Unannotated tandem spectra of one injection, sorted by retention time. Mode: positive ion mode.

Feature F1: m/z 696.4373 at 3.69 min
m/z          int [%]
-------------------------
79.0549      5
81.0340      9
81.0704      3
83.0497      7
87.0446      14
89.0602      100
91.0546      3
93.0706      3
95.0496      5
97.0651      3
105.0703     3
107.0492     3
117.0910     2
131.0704     7
131.0855     4
133.0860     94
175.0963     6
177.1121     37
221.1377     8
265.1652     3
283.1746     5
309.1906     4
353.2159     4
371.2262     2
397.2445     3
635.3808     4
679.4108     49
696.4371     44

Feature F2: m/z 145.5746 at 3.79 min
m/z          int [%]
-------------------------
91.0548      2
98.0968      3
112.1125     2
118.0653     100
122.0191     9

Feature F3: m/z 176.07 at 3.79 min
m/z          int [%]
-------------------------
130.0653     100
176.0706     16

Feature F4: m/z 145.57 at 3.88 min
m/z          int [%]
-------------------------
91.0545      3
103.0305     4
112.1127     4
118.0653     100
121.9668     4
122.0193     24

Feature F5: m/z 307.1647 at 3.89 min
m/z          int [%]
-------------------------
97.0652      5
108.0448     2
122.0602     7
138.0913     16
140.1069     9
150.0549     29
152.0704     5
164.0705     11
230.1171     5
244.1330     8
262.1441     3
272.1278     35
289.1543     100
290.1384     44
307.1649     48

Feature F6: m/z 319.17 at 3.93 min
m/z          int [%]
-------------------------
89.0602      4
124.0757     3
126.0913     2
133.0863     2
148.0756     58
150.0914     4
166.0862     100
168.1017     6
178.0865     3
194.0811     42
231.1490     6
256.0966     5
259.1436     4
273.1595     64
283.1446     3
291.1700     16
301.1542     64
302.1018     7
319.1653     33

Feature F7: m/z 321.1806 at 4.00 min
m/z          int [%]
-------------------------
83.0860      5
108.0810     20
126.0914     27
134.0962     2
136.0756     6
150.0913     48
168.1018     100
178.0861     55
196.0967     37
233.1647     6
258.1125     3
261.1595     6
275.1750     59
285.1588     5
293.1855     24
303.1699     88
304.1176     6
321.1803     64

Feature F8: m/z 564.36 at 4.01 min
m/z          int [%]
-------------------------
81.0341      2
83.0498      2
87.0446      12
89.0602      99
101.0601     3
103.0392     6
117.0913     3
131.0704     8
133.0859     100
175.0970     4
177.1120     41
221.1381     8
239.1491     3
265.1643     2
283.1744     5
309.1912     3
327.2015     3
353.2182     3
415.2555     2
459.2807     3
503.3067     6
547.3319     68
564.3611     34

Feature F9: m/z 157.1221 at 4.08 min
m/z          int [%]
-------------------------
79.0549      2
81.0705      15
83.0861      8
93.0704      8
95.0860      9
97.0652      16
97.1016      23
99.0808      2
101.0965     2
111.1171     100
121.1014     21
139.1117     60
157.1224     9

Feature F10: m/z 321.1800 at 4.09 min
m/z          int [%]
-------------------------
83.0860      6
108.0810     18
126.0915     22
136.0755     6
150.0913     45
168.1018     100
178.0862     48
196.0966     36
215.1277     28
233.1646     5
259.1532     3
261.1598     5
275.1750     60
285.1591     3
293.1855     26
303.1700     91
321.1807     63

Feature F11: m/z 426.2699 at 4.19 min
m/z          int [%]
-------------------------
89.0602      4
133.0860     3
215.1277     100
259.1539     8
303.1801     7
347.2057     3
391.2322     32
409.2430     12
426.2710     2

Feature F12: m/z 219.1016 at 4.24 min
m/z          int [%]
-------------------------
87.0446      1
107.0495     1
117.0698     1
145.1012     12
155.0854     5
163.0753     22
173.0961     23
191.1066     22
201.0911     1
219.1016     100

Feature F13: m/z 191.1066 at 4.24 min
m/z          int [%]
-------------------------
91.0548      3
107.0495     8
117.0701     36
118.0781     2
119.0857     3
131.0687     4
145.1012     100
163.0753     40
167.9770     3
191.1066     77

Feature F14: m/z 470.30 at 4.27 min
m/z          int [%]
-------------------------
89.0602      5
133.0859     4
215.1277     100
259.1537     12
303.1800     12
347.2060     7
391.2321     3
435.2585     32
453.2688     14
470.2971     6

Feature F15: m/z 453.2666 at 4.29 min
m/z          int [%]
-------------------------
89.0602      12
133.0859     10
177.1121     5
215.1277     100
259.1537     14
303.1798     11
347.2062     6
391.2334     3
435.2588     14

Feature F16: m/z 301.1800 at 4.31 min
m/z          int [%]
-------------------------
83.0497      5
97.0652      10
105.0703     6
107.0858     4
116.0707     6
121.0650     41
131.0856     5
133.0647     4
135.0805     13
147.0805     19
149.0960     29
157.1010     7
159.1170     4
161.0958     5
163.1116     10
171.0802     4
173.0961     23
175.1115     4
187.1113     11
201.1275     8
239.1435     6
241.0932     4
255.1125     9
265.1584     35
283.1077     11
283.1691     100
284.1788     4
301.1798     72

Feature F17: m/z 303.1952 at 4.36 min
m/z          int [%]
-------------------------
81.0705      6
95.0860      4
99.0809      2
105.0701     2
107.0858     2
109.1015     2
117.0700     9
121.1012     3
143.0856     4
157.1014     3
159.1168     11
161.1325     5
183.1167     2
197.1324     4
199.1481     19
209.1327     2
211.1478     3
227.1429     27
229.1223     4
229.1589     3
229.1946     3
239.1792     33
245.1535     12
257.1298     2
257.1898     100
267.1737     6
285.1847     60
303.1955     76

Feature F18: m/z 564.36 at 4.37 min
m/z          int [%]
-------------------------
80.0550      3
87.0446      13
89.0602      100
102.0677     3
124.0805     4
131.0701     5
133.0860     100
175.0964     6
177.1121     41
221.1384     10
239.1467     3
283.1757     5
309.1894     4
327.1999     4
371.2256     4
503.3042     4
547.3320     70

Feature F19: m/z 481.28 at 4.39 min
m/z          int [%]
-------------------------
89.0602      15
99.0445      22
133.0860     11
139.0751     9
159.1165     5
173.0959     6
177.1131     5
233.1540     5
253.1584     6
307.1684     5
321.1849     5
325.1797     5
349.1788     7
363.2314     6
367.1895     15
367.2287     7
381.2419     10
385.2379     7
387.2163     5
391.2259     11
399.2523     10
403.2484     14
409.2366     33
421.2577     12
427.2476     50
435.2736     11
445.2574     28
463.2685     100

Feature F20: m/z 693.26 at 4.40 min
m/z          int [%]
-------------------------
79.0548      55
81.0341      100
81.0704      32
83.0497      73
87.0446      26
89.0603      87
91.0547      51
93.0704      33
95.0496      36
95.0859      31
97.0651      28
105.0704     37
107.0495     29
107.0858     16
117.0700     34
119.0858     22
121.1013     23
123.0808     20
125.0596     20
131.0857     53
133.0861     72
133.1013     20
151.0751     18
157.1010     18
175.1117     18
177.1126     35
193.1222     20
221.1376     18

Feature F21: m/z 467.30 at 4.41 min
m/z          int [%]
-------------------------
85.0654      31
87.0446      5
89.0602      20
99.0809      15
102.0682     5
111.0808     35
115.0757     6
133.0860     15
177.1122     6
215.1284     5
269.1905     5
287.1987     5
297.1852     5
311.1996     6
315.1957     6
327.1966     4
333.2075     5
349.2516     6
353.2484     5
367.2639     13
371.2604     8
377.2471     15
385.2725     5
395.2571     49
413.2682     100
431.2786     64
449.2887     46
467.3007     75

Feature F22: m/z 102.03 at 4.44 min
m/z          int [%]
-------------------------
79.0185      100
88.0237      68
97.0082      4
97.0290      3

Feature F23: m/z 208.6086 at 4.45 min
m/z          int [%]
-------------------------
86.0970      100
188.0953     21

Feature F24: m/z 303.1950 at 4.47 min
m/z          int [%]
-------------------------
81.0706      10
95.0860      8
105.0702     8
107.0860     5
117.0702     8
119.0857     6
121.1016     6
133.1011     3
143.0854     5
157.1010     3
159.1171     8
161.1325     13
180.1020     6
197.1334     3
199.1480     17
211.1473     6
227.1426     25
229.1604     3
229.1956     3
239.1792     27
243.1053     5
245.1536     8
257.1302     14
257.1897     100
267.1745     6
285.1230     5
285.1846     58
303.1957     85

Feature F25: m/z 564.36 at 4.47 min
m/z          int [%]
-------------------------
80.0551      4
87.0446      13
89.0602      100
102.0682     5
117.0910     3
124.0808     3
131.0707     5
133.0860     98
146.0937     2
155.0988     3
175.0972     5
177.1121     43
188.1027     2
199.1253     3
221.1380     11
239.1477     2
265.1643     3
283.1762     5
309.1908     3
327.2019     3
459.2794     3
503.3081     3
547.3323     54
564.3578     25

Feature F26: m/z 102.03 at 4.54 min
m/z          int [%]
-------------------------
79.0185      100
88.0237      67
97.0292      3

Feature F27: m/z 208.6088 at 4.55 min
m/z          int [%]
-------------------------
86.0970      100
188.0954     12
200.1072     22

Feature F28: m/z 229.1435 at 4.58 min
m/z          int [%]
-------------------------
81.0704      6
83.0861      2
86.0972      5
95.0862      8
105.0704     9
107.0859     2
109.1015     20
111.1168     2
119.0857     3
121.1014     7
123.1171     17
133.1014     2
147.1168     52
151.1117     3
165.1274     100
175.1118     3
183.1376     21
193.1225     17
211.1322     5
229.1427     61

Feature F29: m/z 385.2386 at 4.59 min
m/z          int [%]
-------------------------
89.0602      9
95.0861      2
109.1014     4
133.0856     8
133.1015     2
145.1012     9
173.0959     2
185.1324     4
213.1280     2
303.2096     4
309.1836     4
321.2209     20
331.2047     9
339.2318     100
349.2157     19
367.2263     41
385.2361     34

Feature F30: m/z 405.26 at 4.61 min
m/z          int [%]
-------------------------
95.0860      3
119.0858     2
145.1009     8
147.1165     3
161.1324     2
197.1322     3
199.1482     2
209.1324     3
227.1429     2
243.1376     4
293.2262     3
305.2259     5
315.2102     2
321.2210     2
323.2365     34
333.2205     10
339.2311     7
341.2469     41
351.2314     32
357.2426     5
369.2422     62
387.2527     100

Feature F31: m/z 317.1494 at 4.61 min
m/z          int [%]
-------------------------
152.0704     4
229.1334     60
243.1485     2
255.1490     11
257.1283     34
271.1439     50
271.2050     5
289.1544     100
299.1388     81
299.1993     3
299.2370     2
317.1492     70

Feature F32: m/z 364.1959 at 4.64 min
m/z          int [%]
-------------------------
105.0705     3
107.0859     34
121.1014     7
131.0854     3
149.0961     50
167.1066     36
227.1276     100
287.1487     8

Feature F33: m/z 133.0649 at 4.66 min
m/z          int [%]
-------------------------
79.0549      8
88.0221      1
89.0025      1
91.0546      4
95.0497      2
103.0547     3
105.0702     51
123.0806     22
133.0650     100

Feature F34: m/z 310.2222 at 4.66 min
m/z          int [%]
-------------------------
143.1067     100
291.0120     2
293.1958     10

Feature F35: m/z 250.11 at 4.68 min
m/z          int [%]
-------------------------
182.0495     68
194.0495     13
250.1119     100

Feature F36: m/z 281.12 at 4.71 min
m/z          int [%]
-------------------------
81.0704      2
107.0496     7
109.0651     2
109.1016     3
133.0648     100
149.0596     9
221.1148     2
221.1526     7
245.0946     5
245.1526     2
263.1060     35
281.1162     94

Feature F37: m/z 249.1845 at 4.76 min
m/z          int [%]
-------------------------
79.0548      6
81.0704      6
83.0861      3
91.0546      3
93.0703      13
95.0860      7
99.0809      2
107.0858     15
109.1016     3
119.0856     4
121.1013     33
123.0805     2
131.0858     4
133.1012     6
135.0805     2
135.1169     14
137.0963     7
145.1008     2
147.1169     4
149.0961     5
151.1116     4
153.0908     6
167.1072     3
189.1635     2
203.1789     4
213.1635     7
231.1741     11
249.1847     100

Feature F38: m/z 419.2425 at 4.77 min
m/z          int [%]
-------------------------
81.0706      4
85.1018      3
89.0601      16
93.0708      3
95.0861      5
107.0862     4
128.0833     11
133.0862     7
149.0234     4
161.0960     3
185.1320     3
199.1319     5
229.1429     5
243.1379     3
312.2096     16
323.1998     8
337.2159     9
338.2233     29
355.2264     46
365.2104     3
366.2185     11
367.2264     16
369.2053     11
383.2202     12
383.2622     6
384.2290     100
401.2312     71
402.2410     23

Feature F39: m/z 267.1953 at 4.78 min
m/z          int [%]
-------------------------
79.0548      2
81.0705      4
83.0861      5
91.0547      3
93.0703      6
95.0860      4
107.0859     8
109.1014     4
111.0806     3
119.0857     5
121.1013     22
123.0807     3
131.0853     4
133.1013     10
135.0805     3
135.1168     9
137.0961     15
147.1169     6
149.0962     5
151.1116     11
153.0909     6
167.1065     3
171.1169     3
203.1794     5
213.1635     12
231.1742     17
249.1847     100
267.1951     28

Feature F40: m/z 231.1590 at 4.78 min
m/z          int [%]
-------------------------
81.0706      7
83.0860      11
84.0814      4
91.0547      3
93.0703      7
95.0860      4
97.0652      4
107.0859     8
109.1014     6
111.0809     4
115.0755     3
117.0702     2
119.0857     3
121.1016     9
125.0964     2
131.0856     3
149.1324     61
167.1429     100
185.1535     52
213.1257     3
213.1639     4

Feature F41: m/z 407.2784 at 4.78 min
m/z          int [%]
-------------------------
81.0705      13
89.0604      9
95.0861      11
99.0809      8
109.1015     10
133.0863     10
145.1009     10
147.1163     10
195.1393     5
243.1367     9
243.2102     8
245.1532     14
261.2219     12
279.2318     100
297.2425     42
307.2415     10
325.1837     6
325.2152     13
325.2523     26
335.1996     8
335.2369     16
343.2623     9
353.2102     8
353.2462     70
371.2204     14
371.2602     42
389.2699     57
407.2838     28

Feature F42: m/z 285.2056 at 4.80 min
m/z          int [%]
-------------------------
79.0547      3
81.0705      4
83.0497      26
91.0544      3
93.0703      7
95.0859      5
105.0701     2
107.0858     6
109.1013     2
111.0805     2
119.0860     4
121.1013     18
131.0859     3
133.1010     4
135.1169     7
137.0961     3
147.1169     8
149.0963     3
151.1118     4
153.0910     3
156.0114     8
165.1276     9
203.1788     4
213.1636     7
231.1745     9
249.1847     100
267.1954     10
285.2068     5

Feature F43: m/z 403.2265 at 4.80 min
m/z          int [%]
-------------------------
89.0600      1
107.0859     1
149.0229     1
193.0495     18
237.0755     7
321.2215     2
339.2316     19
341.0653     2
349.2158     3
359.0760     4
367.2264     8
385.0916     10
385.2367     10
403.2299     100

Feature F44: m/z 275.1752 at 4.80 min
m/z          int [%]
-------------------------
81.0705      4
95.0860      3
122.0966     44
124.0758     5
124.1123     19
147.1167     2
150.0913     100
152.1069     40
247.1804     17
257.1902     3
275.1745     29

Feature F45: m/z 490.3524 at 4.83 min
m/z          int [%]
-------------------------
161.1325     1
255.2101     2
273.2209     10
383.2941     11
401.3053     2
412.3203     12
430.3311     62
472.3419     8
490.3525     100

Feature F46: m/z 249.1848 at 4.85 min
m/z          int [%]
-------------------------
79.0549      7
81.0706      8
83.0862      2
91.0548      2
93.0702      15
95.0860      9
107.0859     17
109.1015     2
117.0694     2
119.0857     4
121.1014     35
131.0856     4
133.1012     8
135.0809     2
135.1169     14
137.0962     7
147.1168     5
149.0962     3
151.1117     4
153.0908     5
161.0958     2
167.1063     2
189.1636     2
203.0590     2
203.1791     4
213.1637     8
231.1741     10
249.1848     100

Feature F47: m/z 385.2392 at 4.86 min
m/z          int [%]
-------------------------
95.0862      7
97.0654      6
107.0861     6
109.1013     3
121.1016     3
133.0861     3
133.1016     3
145.1012     8
147.1172     7
159.1173     8
187.1485     3
193.0498     7
195.1165     3
197.1327     7
205.1590     3
211.1486     3
241.1220     5
243.1385     3
257.1535     6
285.1302     3
303.2111     9
309.1843     7
321.2208     30
331.2062     7
339.2316     100
349.2159     39
367.2261     73
385.2374     50

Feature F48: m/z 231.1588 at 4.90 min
m/z          int [%]
-------------------------
79.0552      3
81.0705      15
83.0861      16
85.0651      4
88.0221      3
93.0703      18
95.0859      5
97.0651      13
97.1020      5
109.1014     3
111.0806     10
115.0755     4
117.0694     3
121.1013     3
129.0910     3
133.9591     3
135.1172     5
144.0445     15
149.1325     77
159.1169     18
167.1429     64
177.1266     5
185.1537     13
195.1379     5
203.7599     3
213.1285     5
213.1470     5
231.1582     100

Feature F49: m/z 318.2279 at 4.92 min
m/z          int [%]
-------------------------
81.0702      4
89.0603      4
95.0859      5
109.1014     5
121.1013     3
123.1171     2
133.0861     3
135.1170     3
139.0755     9
153.0913     4
181.1223     2
201.1637     16
219.1742     20
221.1902     3
237.1848     100
247.1692     7
265.1797     33
283.1903     34
301.2007     16

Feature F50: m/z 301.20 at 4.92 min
m/z          int [%]
-------------------------
81.0704      15
83.0861      3
93.0705      3
95.0860      15
109.1016     12
116.0711     3
119.0857     4
121.1014     10
123.0808     3
123.1169     5
135.1168     10
137.0961     4
137.1323     3
139.0754     15
145.1009     4
153.0909     9
155.1067     4
163.1120     4
177.1637     3
181.1221     4
201.1636     36
219.1743     37
221.1901     4
237.1848     100
247.1692     11
265.1797     35
283.1904     21
301.1986     4

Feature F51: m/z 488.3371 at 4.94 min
m/z          int [%]
-------------------------
89.0604      2
123.0807     2
133.0855     2
135.0804     4
140.1061     2
143.1065     3
147.0800     1
149.0954     1
161.1323     3
271.2052     22
381.2781     13
393.2790     5
399.2898     2
410.3049     39
428.3156     59
441.2996     14
452.3192     2
470.3271     16
488.3369     100

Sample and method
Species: Homo sapiens
Mass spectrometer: Q Exactive
Sample: method: Q Exactive; material: feces
Project: AMG SeedGrant
Tags: fecal, American gut, uk gut
